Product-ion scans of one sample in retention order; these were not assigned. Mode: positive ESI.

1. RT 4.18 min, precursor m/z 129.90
- Mz 116.83 Int 100.0
- Mz 57.53 Int 54.5
- Mz 112.87 Int 50.0
- Mz 90.98 Int 25.0

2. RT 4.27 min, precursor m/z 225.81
- Mz 184.82 Int 100.0
- Mz 138.85 Int 88.7
- Mz 123.91 Int 60.4
- Mz 153.75 Int 60.4
- Mz 114.95 Int 56.6
- Mz 193.96 Int 55.7
- Mz 202.80 Int 54.7
- Mz 164.79 Int 50.0
- Mz 156.85 Int 49.0
- Mz 141.90 Int 45.3
- Mz 120.86 Int 44.3
- Mz 137.93 Int 44.3
- Mz 101.87 Int 43.4
- Mz 144.79 Int 41.5
- Mz 157.85 Int 40.6
- Mz 112.91 Int 39.6
- Mz 122.87 Int 36.8
- Mz 146.89 Int 35.8

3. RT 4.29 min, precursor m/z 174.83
- Mz 138.84 Int 100.0
- Mz 156.84 Int 88.2
- Mz 174.83 Int 66.4
- Mz 133.88 Int 51.3
- Mz 158.84 Int 46.2
- Mz 107.05 Int 45.4
- Mz 140.81 Int 42.0
- Mz 155.85 Int 42.0
- Mz 113.79 Int 39.5
- Mz 157.83 Int 37.8
- Mz 119.98 Int 37.0
- Mz 88.07 Int 34.4
- Mz 93.91 Int 34.4
- Mz 144.80 Int 32.8
- Mz 121.26 Int 30.2
- Mz 140.84 Int 30.2
- Mz 111.14 Int 29.4
- Mz 115.96 Int 29.4

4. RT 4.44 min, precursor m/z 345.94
- Mz 229.96 Int 100.0
- Mz 346.04 Int 76.7
- Mz 310.73 Int 53.5
- Mz 325.95 Int 46.6
- Mz 260.71 Int 45.7
- Mz 331.62 Int 44.0
- Mz 306.36 Int 43.1
- Mz 234.44 Int 42.2
- Mz 252.43 Int 42.2
- Mz 264.74 Int 42.2
- Mz 286.02 Int 41.4
- Mz 245.87 Int 40.5
- Mz 283.22 Int 40.5
- Mz 294.19 Int 40.5
- Mz 108.00 Int 37.1
- Mz 248.88 Int 37.1
- Mz 302.06 Int 37.1
- Mz 230.75 Int 36.2

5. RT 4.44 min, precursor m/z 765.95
- Mz 183.92 Int 100.0
- Mz 653.12 Int 29.7
- Mz 583.91 Int 28.1
- Mz 374.98 Int 26.6
- Mz 533.60 Int 26.6
- Mz 630.20 Int 26.6
- Mz 110.68 Int 26.0
- Mz 140.40 Int 24.0
- Mz 168.51 Int 22.9
- Mz 184.92 Int 22.9
- Mz 765.95 Int 22.4
- Mz 676.30 Int 21.9
- Mz 482.98 Int 20.3
- Mz 762.75 Int 19.8
- Mz 572.35 Int 18.8
- Mz 624.49 Int 18.8
- Mz 676.22 Int 18.8
- Mz 183.96 Int 18.2

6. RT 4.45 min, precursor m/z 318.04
- Mz 256.05 Int 100.0
- Mz 212.46 Int 29.2
- Mz 229.63 Int 26.1
- Mz 108.98 Int 24.3
- Mz 115.03 Int 24.3
- Mz 136.16 Int 23.9
- Mz 289.66 Int 23.4
- Mz 188.24 Int 23.0
- Mz 233.72 Int 23.0
- Mz 295.84 Int 23.0
- Mz 69.66 Int 22.6
- Mz 85.89 Int 22.6
- Mz 119.98 Int 22.1
- Mz 205.56 Int 22.1
- Mz 251.68 Int 22.1
- Mz 282.68 Int 22.1
- Mz 117.27 Int 21.7
- Mz 244.24 Int 21.7

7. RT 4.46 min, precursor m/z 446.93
- Mz 446.93 Int 100.0
- Mz 254.81 Int 19.6
- Mz 270.23 Int 19.6
- Mz 115.77 Int 18.9
- Mz 258.22 Int 18.9
- Mz 299.66 Int 18.9
- Mz 331.44 Int 18.9
- Mz 379.60 Int 17.8
- Mz 187.80 Int 16.7
- Mz 444.92 Int 16.7
- Mz 447.02 Int 16.4
- Mz 91.14 Int 16.0
- Mz 107.00 Int 16.0
- Mz 378.07 Int 15.7
- Mz 198.98 Int 15.3
- Mz 314.59 Int 15.3
- Mz 226.96 Int 14.9
- Mz 291.63 Int 14.9

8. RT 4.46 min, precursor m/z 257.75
- Mz 234.75 Int 100.0
- Mz 216.76 Int 96.0
- Mz 171.83 Int 44.8
- Mz 238.76 Int 44.0
- Mz 113.02 Int 43.2
- Mz 122.85 Int 40.0
- Mz 198.76 Int 40.0
- Mz 236.75 Int 35.2
- Mz 208.79 Int 32.0
- Mz 182.78 Int 31.2
- Mz 139.55 Int 29.6
- Mz 146.90 Int 29.6
- Mz 200.76 Int 28.8
- Mz 254.74 Int 28.8
- Mz 169.87 Int 28.0
- Mz 253.74 Int 28.0
- Mz 222.89 Int 27.2
- Mz 143.83 Int 25.6

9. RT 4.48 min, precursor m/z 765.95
- Mz 183.93 Int 100.0
- Mz 523.70 Int 15.6
- Mz 105.66 Int 15.3
- Mz 185.94 Int 15.3
- Mz 184.92 Int 13.8
- Mz 455.88 Int 11.7
- Mz 645.93 Int 11.7
- Mz 563.08 Int 11.4
- Mz 585.03 Int 11.4
- Mz 673.13 Int 11.0
- Mz 687.62 Int 10.7
- Mz 436.89 Int 10.4
- Mz 602.76 Int 10.4
- Mz 622.23 Int 9.8
- Mz 664.23 Int 9.5
- Mz 682.43 Int 9.2
- Mz 569.30 Int 8.9
- Mz 765.95 Int 8.6

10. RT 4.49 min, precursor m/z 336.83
- Mz 294.68 Int 100.0
- Mz 130.90 Int 69.6
- Mz 276.68 Int 60.8
- Mz 242.72 Int 59.8
- Mz 286.68 Int 55.9
- Mz 102.01 Int 52.9
- Mz 191.30 Int 52.0
- Mz 243.05 Int 50.0
- Mz 248.92 Int 49.0
- Mz 251.22 Int 49.0
- Mz 295.68 Int 49.0
- Mz 208.91 Int 48.0
- Mz 258.69 Int 48.0
- Mz 178.02 Int 47.1
- Mz 298.15 Int 46.1
- Mz 208.01 Int 45.1
- Mz 269.70 Int 45.1
- Mz 109.01 Int 44.1

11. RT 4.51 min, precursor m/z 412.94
- Mz 292.67 Int 100.0
- Mz 186.99 Int 67.0
- Mz 256.68 Int 60.4
- Mz 302.65 Int 59.3
- Mz 124.90 Int 58.2
- Mz 260.71 Int 58.2
- Mz 376.90 Int 57.1
- Mz 330.62 Int 56.0
- Mz 245.67 Int 54.9
- Mz 251.78 Int 54.9
- Mz 212.86 Int 53.8
- Mz 178.93 Int 51.7
- Mz 230.06 Int 51.7
- Mz 184.14 Int 49.4
- Mz 257.68 Int 49.4
- Mz 334.13 Int 49.4
- Mz 360.11 Int 49.4
- Mz 118.99 Int 48.3

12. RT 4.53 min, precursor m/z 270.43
- Mz 252.43 Int 100.0
- Mz 157.99 Int 72.0
- Mz 193.79 Int 63.4
- Mz 51.89 Int 61.3
- Mz 216.43 Int 59.2
- Mz 225.42 Int 59.2
- Mz 230.46 Int 59.2
- Mz 243.43 Int 58.1
- Mz 234.43 Int 55.9
- Mz 161.00 Int 54.8
- Mz 194.26 Int 53.8
- Mz 144.43 Int 52.7
- Mz 99.86 Int 51.6
- Mz 194.77 Int 51.6
- Mz 199.44 Int 51.6
- Mz 173.89 Int 50.5
- Mz 241.84 Int 50.5
- Mz 254.04 Int 50.5

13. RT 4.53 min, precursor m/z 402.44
- Mz 340.90 Int 100.0
- Mz 165.93 Int 70.7
- Mz 316.15 Int 68.5
- Mz 378.29 Int 67.4
- Mz 227.81 Int 66.3
- Mz 302.66 Int 62.0
- Mz 318.60 Int 59.8
- Mz 367.68 Int 59.8
- Mz 338.61 Int 58.7
- Mz 364.09 Int 58.7
- Mz 326.37 Int 57.6
- Mz 322.61 Int 54.3
- Mz 374.27 Int 53.3
- Mz 309.74 Int 52.2
- Mz 330.71 Int 50.0
- Mz 336.60 Int 50.0
- Mz 321.91 Int 48.9
- Mz 358.30 Int 48.9

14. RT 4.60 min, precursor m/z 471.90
- Mz 140.93 Int 100.0
- Mz 184.89 Int 29.4
- Mz 185.95 Int 28.3
- Mz 382.92 Int 26.5
- Mz 471.90 Int 24.6
- Mz 427.94 Int 17.9
- Mz 446.48 Int 17.4
- Mz 378.56 Int 17.1
- Mz 128.94 Int 16.0
- Mz 440.95 Int 16.0
- Mz 308.63 Int 15.8
- Mz 141.94 Int 15.5
- Mz 142.93 Int 15.5
- Mz 319.98 Int 14.7
- Mz 54.39 Int 14.4
- Mz 306.24 Int 13.9
- Mz 324.97 Int 13.9
- Mz 453.89 Int 13.9

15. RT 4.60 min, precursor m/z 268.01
- Mz 238.94 Int 100.0
- Mz 239.93 Int 42.4
- Mz 240.95 Int 40.2
- Mz 180.53 Int 39.4
- Mz 238.98 Int 39.4
- Mz 229.76 Int 37.9
- Mz 134.83 Int 36.4
- Mz 170.95 Int 36.4
- Mz 215.29 Int 35.6
- Mz 230.73 Int 34.1
- Mz 209.94 Int 33.3
- Mz 252.74 Int 33.3
- Mz 129.17 Int 32.6
- Mz 179.82 Int 32.6
- Mz 206.78 Int 32.6
- Mz 98.10 Int 31.8
- Mz 177.46 Int 31.8
- Mz 194.76 Int 31.1

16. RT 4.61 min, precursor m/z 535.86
- Mz 448.48 Int 100.0
- Mz 124.48 Int 98.2
- Mz 432.13 Int 98.2
- Mz 401.56 Int 96.5
- Mz 535.86 Int 96.5
- Mz 128.99 Int 94.7
- Mz 363.61 Int 93.0
- Mz 442.46 Int 93.0
- Mz 234.96 Int 91.2
- Mz 241.97 Int 91.2
- Mz 422.52 Int 87.7
- Mz 501.59 Int 87.7
- Mz 452.64 Int 84.2
- Mz 435.85 Int 80.7
- Mz 443.69 Int 80.7
- Mz 499.37 Int 80.7
- Mz 377.19 Int 79.0
- Mz 393.70 Int 79.0

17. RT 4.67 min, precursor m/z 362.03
- Mz 300.04 Int 100.0
- Mz 269.69 Int 54.2
- Mz 270.06 Int 54.2
- Mz 189.02 Int 49.5
- Mz 253.90 Int 48.6
- Mz 280.38 Int 48.6
- Mz 334.87 Int 44.9
- Mz 128.92 Int 44.0
- Mz 349.59 Int 44.0
- Mz 132.99 Int 40.4
- Mz 146.00 Int 40.4
- Mz 274.67 Int 40.4
- Mz 311.63 Int 40.4
- Mz 176.86 Int 38.5
- Mz 257.05 Int 38.5
- Mz 301.05 Int 38.5
- Mz 300.64 Int 36.7
- Mz 310.44 Int 36.7

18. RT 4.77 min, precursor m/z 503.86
- Mz 503.86 Int 100.0
- Mz 390.97 Int 76.1
- Mz 183.88 Int 48.7
- Mz 186.91 Int 44.4
- Mz 391.50 Int 43.6
- Mz 364.93 Int 42.7
- Mz 101.98 Int 40.2
- Mz 334.86 Int 39.3
- Mz 436.86 Int 39.3
- Mz 419.84 Int 38.5
- Mz 330.11 Int 37.6
- Mz 360.60 Int 37.6
- Mz 300.66 Int 36.7
- Mz 504.04 Int 36.7
- Mz 378.06 Int 35.9
- Mz 329.61 Int 35.0
- Mz 393.90 Int 35.0
- Mz 409.82 Int 35.0

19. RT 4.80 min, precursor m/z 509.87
- Mz 509.87 Int 100.0
- Mz 473.87 Int 22.0
- Mz 257.81 Int 15.8
- Mz 416.17 Int 15.1
- Mz 289.39 Int 13.9
- Mz 187.00 Int 13.6
- Mz 404.54 Int 12.4
- Mz 406.25 Int 12.0
- Mz 509.95 Int 11.7
- Mz 410.16 Int 11.5
- Mz 146.86 Int 11.2
- Mz 366.04 Int 11.0
- Mz 142.97 Int 10.8
- Mz 403.48 Int 10.8
- Mz 509.82 Int 10.8
- Mz 348.86 Int 10.5
- Mz 463.98 Int 10.5
- Mz 324.89 Int 10.3

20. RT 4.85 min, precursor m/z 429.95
- Mz 336.98 Int 100.0
- Mz 226.96 Int 82.6
- Mz 183.95 Int 56.0
- Mz 178.34 Int 52.3
- Mz 354.09 Int 49.5
- Mz 110.95 Int 48.6
- Mz 163.50 Int 48.6
- Mz 116.98 Int 47.7
- Mz 228.97 Int 46.8
- Mz 220.77 Int 45.9
- Mz 255.23 Int 45.9
- Mz 144.99 Int 44.9
- Mz 99.00 Int 44.0
- Mz 258.94 Int 44.0
- Mz 332.61 Int 44.0
- Mz 343.87 Int 44.0
- Mz 252.43 Int 43.1
- Mz 277.97 Int 42.2

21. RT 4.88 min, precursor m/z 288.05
- Mz 242.05 Int 100.0
- Mz 82.14 Int 52.1
- Mz 288.05 Int 48.8
- Mz 244.07 Int 44.7
- Mz 56.11 Int 43.1
- Mz 243.05 Int 40.6
- Mz 226.74 Int 39.0
- Mz 60.57 Int 38.2
- Mz 106.00 Int 36.6
- Mz 203.92 Int 36.6
- Mz 218.92 Int 35.8
- Mz 230.74 Int 35.8
- Mz 242.10 Int 35.8
- Mz 120.90 Int 35.0
- Mz 146.83 Int 35.0
- Mz 273.04 Int 33.3
- Mz 151.88 Int 32.5
- Mz 211.93 Int 32.5

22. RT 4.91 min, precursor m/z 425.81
- Mz 368.83 Int 100.0
- Mz 266.11 Int 48.8
- Mz 343.91 Int 46.3
- Mz 252.03 Int 43.8
- Mz 329.61 Int 43.8
- Mz 325.91 Int 43.0
- Mz 182.92 Int 42.1
- Mz 372.93 Int 41.3
- Mz 355.58 Int 40.5
- Mz 326.15 Int 39.7
- Mz 302.96 Int 38.8
- Mz 206.89 Int 37.2
- Mz 295.34 Int 37.2
- Mz 342.89 Int 36.4
- Mz 423.87 Int 36.4
- Mz 202.69 Int 35.5
- Mz 255.68 Int 35.5
- Mz 125.92 Int 34.7

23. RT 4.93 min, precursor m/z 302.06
- Mz 302.06 Int 100.0
- Mz 258.07 Int 64.2
- Mz 183.29 Int 46.3
- Mz 106.00 Int 44.7
- Mz 216.43 Int 43.1
- Mz 224.72 Int 42.3
- Mz 260.71 Int 42.3
- Mz 270.71 Int 41.5
- Mz 130.97 Int 40.6
- Mz 209.24 Int 38.2
- Mz 268.08 Int 38.2
- Mz 98.91 Int 37.4
- Mz 226.91 Int 37.4
- Mz 221.46 Int 35.8
- Mz 142.97 Int 35.0
- Mz 95.78 Int 34.2
- Mz 154.82 Int 34.2
- Mz 182.93 Int 33.3

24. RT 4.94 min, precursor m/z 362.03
- Mz 256.06 Int 100.0
- Mz 146.00 Int 44.3
- Mz 320.64 Int 43.4
- Mz 224.12 Int 42.5
- Mz 242.70 Int 42.5
- Mz 301.05 Int 42.5
- Mz 344.02 Int 42.5
- Mz 314.60 Int 41.5
- Mz 130.98 Int 40.6
- Mz 131.99 Int 40.6
- Mz 316.92 Int 40.6
- Mz 112.90 Int 39.6
- Mz 300.05 Int 39.6
- Mz 232.78 Int 38.7
- Mz 157.09 Int 37.7
- Mz 184.98 Int 37.7
- Mz 362.03 Int 37.7
- Mz 121.93 Int 35.8

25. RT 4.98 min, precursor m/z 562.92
- Mz 562.92 Int 100.0
- Mz 514.86 Int 31.1
- Mz 368.16 Int 27.3
- Mz 325.76 Int 23.9
- Mz 527.37 Int 23.9
- Mz 183.93 Int 23.4
- Mz 438.54 Int 21.5
- Mz 560.86 Int 20.6
- Mz 143.96 Int 19.1
- Mz 150.88 Int 19.1
- Mz 340.02 Int 19.1
- Mz 164.80 Int 18.2
- Mz 340.90 Int 18.2
- Mz 563.06 Int 18.2
- Mz 49.91 Int 17.2
- Mz 429.02 Int 17.2
- Mz 316.95 Int 16.7
- Mz 504.64 Int 16.7

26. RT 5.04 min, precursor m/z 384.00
- Mz 384.00 Int 100.0
- Mz 340.00 Int 47.9
- Mz 158.79 Int 42.8
- Mz 164.02 Int 42.8
- Mz 172.99 Int 41.8
- Mz 306.80 Int 38.8
- Mz 343.62 Int 35.7
- Mz 251.74 Int 34.7
- Mz 300.16 Int 33.7
- Mz 338.54 Int 33.7
- Mz 300.65 Int 31.6
- Mz 370.81 Int 29.6
- Mz 383.85 Int 29.6
- Mz 295.12 Int 14.3

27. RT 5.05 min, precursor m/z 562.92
- Mz 562.92 Int 100.0
- Mz 209.19 Int 10.2
- Mz 442.51 Int 9.9
- Mz 272.79 Int 9.2
- Mz 450.86 Int 9.2
- Mz 560.83 Int 9.0
- Mz 392.52 Int 8.5
- Mz 451.08 Int 8.3
- Mz 417.50 Int 8.0
- Mz 501.61 Int 8.0
- Mz 311.88 Int 7.8
- Mz 398.58 Int 7.8
- Mz 464.94 Int 7.8
- Mz 441.58 Int 7.5
- Mz 180.97 Int 7.3
- Mz 344.16 Int 7.3
- Mz 370.60 Int 7.3
- Mz 560.89 Int 7.3

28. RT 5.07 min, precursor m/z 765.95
- Mz 183.92 Int 100.0
- Mz 118.68 Int 12.3
- Mz 181.08 Int 12.3
- Mz 184.93 Int 12.3
- Mz 71.53 Int 11.4
- Mz 668.61 Int 10.4
- Mz 704.36 Int 10.2
- Mz 66.90 Int 9.9
- Mz 113.05 Int 9.9
- Mz 673.29 Int 9.9
- Mz 98.61 Int 9.7
- Mz 165.80 Int 9.7
- Mz 578.13 Int 9.7
- Mz 590.38 Int 8.7
- Mz 568.29 Int 8.5
- Mz 319.87 Int 8.2
- Mz 765.95 Int 8.2
- Mz 185.93 Int 8.0

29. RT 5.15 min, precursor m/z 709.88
- Mz 436.83 Int 100.0
- Mz 437.84 Int 37.0
- Mz 548.30 Int 21.4
- Mz 168.58 Int 13.6
- Mz 541.92 Int 12.8
- Mz 431.00 Int 10.3
- Mz 598.32 Int 10.0
- Mz 164.78 Int 9.7
- Mz 482.44 Int 8.9
- Mz 237.05 Int 8.4
- Mz 323.90 Int 8.1
- Mz 651.51 Int 8.1
- Mz 384.99 Int 7.8
- Mz 133.87 Int 7.5
- Mz 612.27 Int 7.2
- Mz 204.95 Int 7.0
- Mz 292.87 Int 7.0
- Mz 665.80 Int 7.0

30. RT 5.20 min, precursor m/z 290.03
- Mz 242.05 Int 100.0
- Mz 106.00 Int 23.4
- Mz 243.05 Int 20.2
- Mz 237.74 Int 14.7
- Mz 183.39 Int 14.2
- Mz 182.78 Int 13.2
- Mz 116.97 Int 12.7
- Mz 253.03 Int 12.7
- Mz 236.90 Int 12.2
- Mz 156.90 Int 11.9
- Mz 197.74 Int 11.9
- Mz 244.07 Int 11.9
- Mz 115.98 Int 11.7
- Mz 231.75 Int 11.7
- Mz 242.19 Int 11.7
- Mz 142.96 Int 10.9
- Mz 130.98 Int 10.4
- Mz 173.95 Int 10.4

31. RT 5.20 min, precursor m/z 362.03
- Mz 300.05 Int 100.0
- Mz 256.05 Int 74.6
- Mz 362.03 Int 65.4
- Mz 301.05 Int 58.4
- Mz 146.00 Int 48.1
- Mz 300.10 Int 47.0
- Mz 131.99 Int 43.2
- Mz 338.10 Int 30.3
- Mz 270.08 Int 27.6
- Mz 209.91 Int 27.0
- Mz 267.89 Int 27.0
- Mz 157.41 Int 26.5
- Mz 239.06 Int 26.5
- Mz 289.93 Int 26.5
- Mz 330.62 Int 25.4
- Mz 344.03 Int 24.9
- Mz 212.74 Int 24.3
- Mz 257.05 Int 23.8

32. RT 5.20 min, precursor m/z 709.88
- Mz 436.84 Int 100.0
- Mz 437.84 Int 19.5
- Mz 438.84 Int 13.5
- Mz 308.95 Int 6.8
- Mz 418.84 Int 6.1
- Mz 121.01 Int 5.3
- Mz 132.88 Int 5.2
- Mz 116.98 Int 5.1
- Mz 332.86 Int 5.0
- Mz 390.21 Int 4.8
- Mz 423.52 Int 4.3
- Mz 705.85 Int 4.2
- Mz 436.59 Int 4.1
- Mz 262.92 Int 4.0
- Mz 288.87 Int 4.0
- Mz 340.01 Int 3.9
- Mz 440.75 Int 3.9
- Mz 554.57 Int 3.9

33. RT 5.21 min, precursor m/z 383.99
- Mz 383.99 Int 100.0
- Mz 96.99 Int 28.5
- Mz 325.61 Int 28.5
- Mz 337.70 Int 26.2
- Mz 302.62 Int 25.1
- Mz 138.05 Int 24.6
- Mz 224.88 Int 24.6
- Mz 256.77 Int 24.6
- Mz 343.61 Int 24.6
- Mz 311.85 Int 24.0
- Mz 216.71 Int 23.5
- Mz 295.96 Int 23.5
- Mz 354.62 Int 22.4
- Mz 306.97 Int 21.8
- Mz 169.88 Int 20.1
- Mz 308.60 Int 19.6
- Mz 292.34 Int 19.0
- Mz 313.95 Int 19.0

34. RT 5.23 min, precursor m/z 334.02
- Mz 242.05 Int 100.0
- Mz 286.04 Int 36.8
- Mz 243.05 Int 27.6
- Mz 312.67 Int 27.6
- Mz 255.04 Int 26.0
- Mz 236.73 Int 24.0
- Mz 171.97 Int 23.6
- Mz 210.05 Int 22.8
- Mz 261.70 Int 20.4
- Mz 270.09 Int 19.6
- Mz 132.00 Int 19.2
- Mz 203.03 Int 19.2
- Mz 331.09 Int 19.2
- Mz 331.63 Int 19.2
- Mz 68.03 Int 18.4
- Mz 304.55 Int 18.4
- Mz 122.99 Int 18.0
- Mz 234.89 Int 18.0

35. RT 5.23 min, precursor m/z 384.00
- Mz 384.00 Int 100.0
- Mz 291.19 Int 32.1
- Mz 130.14 Int 29.3
- Mz 232.72 Int 28.8
- Mz 255.85 Int 28.3
- Mz 337.60 Int 26.6
- Mz 339.63 Int 25.5
- Mz 149.02 Int 25.0
- Mz 223.92 Int 25.0
- Mz 227.45 Int 25.0
- Mz 327.95 Int 24.5
- Mz 109.01 Int 23.9
- Mz 352.05 Int 23.9
- Mz 324.78 Int 23.4
- Mz 191.91 Int 22.8
- Mz 135.97 Int 22.3
- Mz 314.62 Int 22.3
- Mz 199.97 Int 17.9

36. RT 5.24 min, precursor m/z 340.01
- Mz 340.01 Int 100.0
- Mz 241.89 Int 13.1
- Mz 264.93 Int 13.1
- Mz 242.72 Int 12.7
- Mz 55.27 Int 11.5
- Mz 274.68 Int 10.2
- Mz 238.41 Int 10.0
- Mz 276.88 Int 9.8
- Mz 207.78 Int 9.6
- Mz 247.25 Int 9.4
- Mz 194.13 Int 9.2
- Mz 204.77 Int 9.2
- Mz 243.15 Int 9.2
- Mz 272.28 Int 9.2
- Mz 294.62 Int 9.0
- Mz 127.84 Int 8.8
- Mz 198.86 Int 8.5
- Mz 241.68 Int 8.5

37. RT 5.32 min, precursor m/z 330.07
- Mz 330.07 Int 100.0
- Mz 291.66 Int 47.2
- Mz 125.03 Int 46.4
- Mz 274.74 Int 46.4
- Mz 269.69 Int 40.0
- Mz 103.01 Int 38.4
- Mz 216.21 Int 37.6
- Mz 301.23 Int 36.8
- Mz 248.75 Int 36.0
- Mz 61.06 Int 35.2
- Mz 315.58 Int 35.2
- Mz 232.93 Int 34.4
- Mz 312.08 Int 33.6
- Mz 222.94 Int 31.2
- Mz 134.94 Int 30.4
- Mz 227.70 Int 30.4
- Mz 270.08 Int 27.2
- Mz 306.87 Int 26.4

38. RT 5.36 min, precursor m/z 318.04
- Mz 256.06 Int 100.0
- Mz 316.06 Int 56.1
- Mz 180.80 Int 48.3
- Mz 109.01 Int 35.5
- Mz 106.00 Int 33.9
- Mz 241.65 Int 33.9
- Mz 270.06 Int 31.7
- Mz 298.06 Int 29.4
- Mz 232.92 Int 28.9
- Mz 136.83 Int 28.3
- Mz 188.89 Int 27.2
- Mz 232.68 Int 26.7
- Mz 194.89 Int 25.6
- Mz 152.83 Int 25.0
- Mz 252.90 Int 24.4
- Mz 156.93 Int 23.9
- Mz 250.72 Int 23.9
- Mz 315.66 Int 23.9

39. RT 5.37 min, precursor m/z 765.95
- Mz 183.92 Int 100.0
- Mz 765.94 Int 24.7
- Mz 543.26 Int 23.4
- Mz 341.20 Int 22.0
- Mz 436.83 Int 22.0
- Mz 125.93 Int 20.7
- Mz 184.93 Int 20.7
- Mz 588.83 Int 20.7
- Mz 533.85 Int 19.8
- Mz 456.45 Int 19.4
- Mz 597.58 Int 18.9
- Mz 662.15 Int 18.9
- Mz 583.04 Int 18.1
- Mz 544.45 Int 16.7
- Mz 578.09 Int 16.7
- Mz 638.82 Int 16.3
- Mz 352.01 Int 15.4
- Mz 579.11 Int 15.4

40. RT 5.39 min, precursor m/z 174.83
- Mz 156.84 Int 100.0
- Mz 174.84 Int 72.4
- Mz 120.84 Int 41.8
- Mz 95.08 Int 40.3
- Mz 116.84 Int 39.6
- Mz 54.18 Int 35.8
- Mz 138.83 Int 35.8
- Mz 172.82 Int 35.8
- Mz 168.81 Int 35.1
- Mz 115.75 Int 32.1
- Mz 170.83 Int 31.3
- Mz 157.85 Int 30.6
- Mz 80.70 Int 29.9
- Mz 120.86 Int 29.9
- Mz 134.83 Int 28.4
- Mz 60.84 Int 24.6
- Mz 129.94 Int 24.6
- Mz 159.84 Int 23.9

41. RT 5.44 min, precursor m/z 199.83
- Mz 158.84 Int 100.0
- Mz 120.86 Int 60.4
- Mz 175.83 Int 47.5
- Mz 174.83 Int 40.1
- Mz 176.33 Int 36.2
- Mz 139.85 Int 35.0
- Mz 140.85 Int 33.3
- Mz 122.85 Int 32.8
- Mz 78.06 Int 31.6
- Mz 165.95 Int 31.6
- Mz 147.32 Int 31.1
- Mz 147.98 Int 29.4
- Mz 64.27 Int 28.8
- Mz 129.98 Int 28.8
- Mz 138.84 Int 28.8
- Mz 197.90 Int 28.2
- Mz 199.83 Int 27.1
- Mz 105.38 Int 25.4

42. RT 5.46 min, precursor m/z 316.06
- Mz 256.05 Int 100.0
- Mz 88.41 Int 66.7
- Mz 104.95 Int 57.3
- Mz 242.25 Int 54.2
- Mz 149.94 Int 52.1
- Mz 146.91 Int 51.0
- Mz 300.05 Int 49.0
- Mz 297.67 Int 46.9
- Mz 316.03 Int 45.8
- Mz 104.99 Int 44.8
- Mz 144.99 Int 44.8
- Mz 214.92 Int 44.8
- Mz 221.99 Int 44.8
- Mz 270.06 Int 44.8
- Mz 299.66 Int 44.8
- Mz 271.07 Int 42.7
- Mz 316.06 Int 40.6
- Mz 143.96 Int 39.6

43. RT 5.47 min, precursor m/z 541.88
- Mz 183.92 Int 100.0
- Mz 104.02 Int 20.1
- Mz 440.97 Int 19.3
- Mz 447.51 Int 17.6
- Mz 156.40 Int 16.2
- Mz 433.12 Int 15.9
- Mz 292.16 Int 15.6
- Mz 423.99 Int 15.6
- Mz 170.92 Int 14.8
- Mz 346.07 Int 14.8
- Mz 170.98 Int 14.2
- Mz 71.75 Int 14.0
- Mz 360.59 Int 14.0
- Mz 167.31 Int 13.7
- Mz 311.92 Int 13.4
- Mz 386.67 Int 13.1
- Mz 406.03 Int 12.6
- Mz 310.02 Int 12.3

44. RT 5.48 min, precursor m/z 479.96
- Mz 318.04 Int 100.0
- Mz 189.00 Int 19.4
- Mz 319.04 Int 18.5
- Mz 212.99 Int 18.3
- Mz 127.95 Int 18.0
- Mz 300.05 Int 18.0
- Mz 148.89 Int 16.6
- Mz 378.57 Int 16.0
- Mz 184.98 Int 15.5
- Mz 476.83 Int 15.5
- Mz 118.99 Int 14.6
- Mz 198.99 Int 14.6
- Mz 256.05 Int 14.6
- Mz 282.05 Int 14.6
- Mz 62.12 Int 14.3
- Mz 101.98 Int 14.3
- Mz 124.25 Int 14.1
- Mz 119.40 Int 13.5

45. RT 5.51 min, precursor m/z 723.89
- Mz 436.84 Int 100.0
- Mz 437.84 Int 35.8
- Mz 233.86 Int 10.1
- Mz 573.23 Int 9.3
- Mz 550.33 Int 8.7
- Mz 349.78 Int 8.5
- Mz 647.65 Int 8.4
- Mz 172.98 Int 8.0
- Mz 310.02 Int 7.7
- Mz 394.54 Int 7.5
- Mz 436.90 Int 6.8
- Mz 570.60 Int 6.8
- Mz 281.77 Int 6.6
- Mz 438.84 Int 6.6
- Mz 532.86 Int 6.2
- Mz 564.63 Int 6.2
- Mz 309.54 Int 6.0
- Mz 330.79 Int 6.0

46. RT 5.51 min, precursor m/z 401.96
- Mz 229.95 Int 100.0
- Mz 173.93 Int 80.4
- Mz 285.97 Int 56.6
- Mz 230.95 Int 33.9
- Mz 294.63 Int 22.5
- Mz 341.99 Int 22.5
- Mz 101.97 Int 19.9
- Mz 111.42 Int 18.4
- Mz 139.97 Int 17.4
- Mz 55.25 Int 16.5
- Mz 218.01 Int 16.5
- Mz 234.45 Int 16.1
- Mz 312.89 Int 16.1
- Mz 363.60 Int 16.1
- Mz 198.79 Int 15.2
- Mz 313.80 Int 14.6
- Mz 85.85 Int 14.2
- Mz 146.96 Int 14.2

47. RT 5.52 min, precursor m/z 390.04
- Mz 328.05 Int 100.0
- Mz 390.04 Int 76.5
- Mz 284.06 Int 74.1
- Mz 247.88 Int 43.4
- Mz 346.60 Int 34.3
- Mz 64.41 Int 32.5
- Mz 131.99 Int 31.3
- Mz 172.95 Int 31.3
- Mz 353.59 Int 30.1
- Mz 387.96 Int 29.5
- Mz 302.94 Int 28.9
- Mz 155.94 Int 28.3
- Mz 228.04 Int 28.3
- Mz 154.90 Int 27.7
- Mz 183.92 Int 26.5
- Mz 328.10 Int 26.5
- Mz 329.63 Int 25.9
- Mz 332.58 Int 25.9

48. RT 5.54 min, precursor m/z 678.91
- Mz 678.91 Int 100.0
- Mz 436.83 Int 46.7
- Mz 437.84 Int 26.8
- Mz 678.99 Int 25.5
- Mz 572.77 Int 16.9
- Mz 266.95 Int 16.6
- Mz 437.76 Int 15.6
- Mz 144.94 Int 14.9
- Mz 525.60 Int 14.9
- Mz 542.71 Int 14.9
- Mz 341.84 Int 14.6
- Mz 312.63 Int 13.9
- Mz 402.91 Int 13.6
- Mz 603.80 Int 13.6
- Mz 582.82 Int 13.2
- Mz 630.28 Int 12.9
- Mz 564.87 Int 12.6
- Mz 616.76 Int 12.2

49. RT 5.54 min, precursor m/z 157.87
- Mz 133.87 Int 100.0
- Mz 134.87 Int 59.8
- Mz 106.91 Int 50.0
- Mz 115.87 Int 47.3
- Mz 98.88 Int 45.5
- Mz 88.88 Int 43.8
- Mz 120.85 Int 43.8
- Mz 108.88 Int 42.0
- Mz 143.87 Int 37.5
- Mz 134.83 Int 35.7
- Mz 138.84 Int 33.0
- Mz 157.85 Int 30.3

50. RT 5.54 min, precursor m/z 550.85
- Mz 452.97 Int 100.0
- Mz 434.97 Int 42.4
- Mz 377.00 Int 33.1
- Mz 316.95 Int 29.7
- Mz 436.84 Int 29.7
- Mz 437.85 Int 29.7
- Mz 325.04 Int 27.9
- Mz 293.75 Int 26.7
- Mz 408.88 Int 26.7
- Mz 252.98 Int 25.0
- Mz 406.95 Int 25.0
- Mz 272.66 Int 24.4
- Mz 277.95 Int 24.4
- Mz 440.43 Int 24.4
- Mz 456.96 Int 23.8
- Mz 420.83 Int 23.3
- Mz 453.97 Int 23.3
- Mz 246.96 Int 22.1

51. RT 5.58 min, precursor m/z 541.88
- Mz 183.92 Int 100.0
- Mz 374.56 Int 28.2
- Mz 538.78 Int 28.2
- Mz 339.43 Int 26.0
- Mz 100.32 Int 25.1
- Mz 436.84 Int 25.1
- Mz 318.66 Int 24.2
- Mz 353.38 Int 23.8
- Mz 138.40 Int 22.9
- Mz 146.87 Int 22.5
- Mz 417.93 Int 22.5
- Mz 435.02 Int 22.0
- Mz 86.55 Int 21.6
- Mz 104.02 Int 21.6
- Mz 401.65 Int 21.6
- Mz 368.17 Int 21.1
- Mz 111.61 Int 20.7
- Mz 400.89 Int 20.3

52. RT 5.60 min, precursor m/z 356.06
- Mz 356.06 Int 100.0
- Mz 354.05 Int 68.7
- Mz 338.07 Int 62.6
- Mz 255.08 Int 51.5
- Mz 202.95 Int 49.5
- Mz 271.38 Int 49.5
- Mz 294.04 Int 46.5
- Mz 143.88 Int 45.5
- Mz 204.74 Int 45.5
- Mz 286.61 Int 45.5
- Mz 286.65 Int 45.5
- Mz 325.61 Int 45.5
- Mz 112.90 Int 44.4
- Mz 198.86 Int 44.4
- Mz 234.87 Int 40.4
- Mz 353.96 Int 39.4
- Mz 258.69 Int 38.4
- Mz 214.74 Int 37.4

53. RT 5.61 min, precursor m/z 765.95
- Mz 183.92 Int 100.0
- Mz 436.84 Int 22.4
- Mz 765.95 Int 10.7
- Mz 169.06 Int 10.5
- Mz 624.08 Int 10.4
- Mz 437.84 Int 10.2
- Mz 548.83 Int 9.4
- Mz 179.58 Int 8.9
- Mz 185.93 Int 8.5
- Mz 526.41 Int 8.5
- Mz 131.39 Int 8.3
- Mz 145.03 Int 8.3
- Mz 184.93 Int 7.9
- Mz 586.79 Int 7.9
- Mz 619.23 Int 7.7
- Mz 324.72 Int 7.5
- Mz 386.59 Int 7.3
- Mz 425.04 Int 7.3

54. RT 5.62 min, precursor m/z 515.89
- Mz 183.92 Int 100.0
- Mz 124.90 Int 21.3
- Mz 73.09 Int 13.3
- Mz 118.99 Int 13.3
- Mz 146.86 Int 13.0
- Mz 98.17 Int 12.8
- Mz 465.97 Int 12.8
- Mz 349.59 Int 12.5
- Mz 294.85 Int 12.3
- Mz 191.01 Int 12.0
- Mz 306.83 Int 12.0
- Mz 493.80 Int 12.0
- Mz 401.93 Int 11.8
- Mz 316.58 Int 11.3
- Mz 438.66 Int 11.3
- Mz 355.89 Int 10.8
- Mz 98.91 Int 10.5
- Mz 109.98 Int 10.3

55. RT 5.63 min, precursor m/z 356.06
- Mz 356.06 Int 100.0
- Mz 212.75 Int 64.5
- Mz 338.06 Int 55.6
- Mz 145.99 Int 42.2
- Mz 200.26 Int 41.5
- Mz 298.08 Int 40.7
- Mz 254.87 Int 40.0
- Mz 294.91 Int 40.0
- Mz 338.04 Int 39.3
- Mz 258.89 Int 38.5
- Mz 245.73 Int 37.8
- Mz 270.64 Int 37.8
- Mz 97.88 Int 37.0
- Mz 276.63 Int 37.0
- Mz 307.63 Int 36.3
- Mz 213.75 Int 35.5
- Mz 238.85 Int 35.5
- Mz 289.16 Int 35.5

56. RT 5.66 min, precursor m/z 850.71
- Mz 436.84 Int 100.0
- Mz 438.84 Int 20.0
- Mz 809.35 Int 17.5
- Mz 111.03 Int 16.4
- Mz 437.84 Int 14.3
- Mz 515.89 Int 14.3
- Mz 603.79 Int 14.3
- Mz 790.82 Int 14.3
- Mz 185.93 Int 13.6
- Mz 440.61 Int 12.9
- Mz 437.23 Int 12.5
- Mz 433.36 Int 12.1
- Mz 442.57 Int 12.1
- Mz 223.18 Int 11.8
- Mz 818.30 Int 11.8
- Mz 637.80 Int 11.4
- Mz 212.74 Int 11.1
- Mz 846.68 Int 11.1

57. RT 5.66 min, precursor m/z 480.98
- Mz 183.92 Int 100.0
- Mz 470.74 Int 58.3
- Mz 216.98 Int 46.9
- Mz 289.83 Int 46.9
- Mz 229.78 Int 46.1
- Mz 416.51 Int 46.1
- Mz 336.63 Int 43.5
- Mz 184.94 Int 42.6
- Mz 222.91 Int 41.7
- Mz 166.87 Int 39.1
- Mz 270.80 Int 39.1
- Mz 69.47 Int 38.3
- Mz 110.03 Int 38.3
- Mz 368.57 Int 37.4
- Mz 69.45 Int 36.5
- Mz 154.86 Int 36.5
- Mz 319.74 Int 36.5
- Mz 104.02 Int 35.6

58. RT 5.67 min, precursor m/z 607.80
- Mz 584.80 Int 100.0
- Mz 585.81 Int 23.9
- Mz 566.81 Int 23.2
- Mz 602.80 Int 21.6
- Mz 436.83 Int 20.9
- Mz 586.80 Int 18.8
- Mz 603.79 Int 16.5
- Mz 532.82 Int 14.8
- Mz 315.34 Int 13.5
- Mz 524.93 Int 12.7
- Mz 419.79 Int 12.5
- Mz 46.65 Int 12.2
- Mz 324.02 Int 12.2
- Mz 545.82 Int 12.0
- Mz 550.84 Int 11.7
- Mz 487.41 Int 11.5
- Mz 119.00 Int 10.9
- Mz 286.96 Int 10.9

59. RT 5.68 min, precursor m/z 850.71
- Mz 436.84 Int 100.0
- Mz 437.84 Int 25.1
- Mz 722.87 Int 11.6
- Mz 436.90 Int 10.2
- Mz 183.92 Int 9.8
- Mz 570.14 Int 9.3
- Mz 762.56 Int 9.1
- Mz 104.02 Int 8.5
- Mz 139.00 Int 8.5
- Mz 643.67 Int 8.5
- Mz 720.09 Int 8.3
- Mz 766.61 Int 8.3
- Mz 411.99 Int 8.1
- Mz 438.85 Int 8.1
- Mz 760.92 Int 8.1
- Mz 773.73 Int 8.1
- Mz 496.85 Int 7.9
- Mz 298.96 Int 7.7

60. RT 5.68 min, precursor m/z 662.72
- Mz 436.84 Int 100.0
- Mz 584.80 Int 71.0
- Mz 281.95 Int 62.1
- Mz 358.88 Int 61.4
- Mz 604.81 Int 59.3
- Mz 566.80 Int 55.2
- Mz 602.80 Int 51.7
- Mz 85.49 Int 42.7
- Mz 442.92 Int 40.0
- Mz 437.84 Int 37.2
- Mz 483.78 Int 37.2
- Mz 551.31 Int 35.9
- Mz 436.48 Int 35.2
- Mz 322.88 Int 34.5
- Mz 484.87 Int 34.5
- Mz 203.22 Int 33.8
- Mz 215.43 Int 33.1
- Mz 362.88 Int 33.1

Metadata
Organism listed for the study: Bryozoans and Tunicates
MS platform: maXis
Preparation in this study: Extracted with ethyl acetate and methanol; UPLC-MS/MS on a Bruker maXis qTOF.
Study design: Benthic interaction samples (mostly bryozoans and tunicates) were collected from ARMS plates in Moorea.
Method: UPLC-MS/MS qTOF maXis
Setting: ARMS plates, Moorea, Pacific Ocean
Extract: ethyl acetate and methanol
Title: Moorea Interactions 2014 UPLC-MS/MS qTOF Maxis
MassIVE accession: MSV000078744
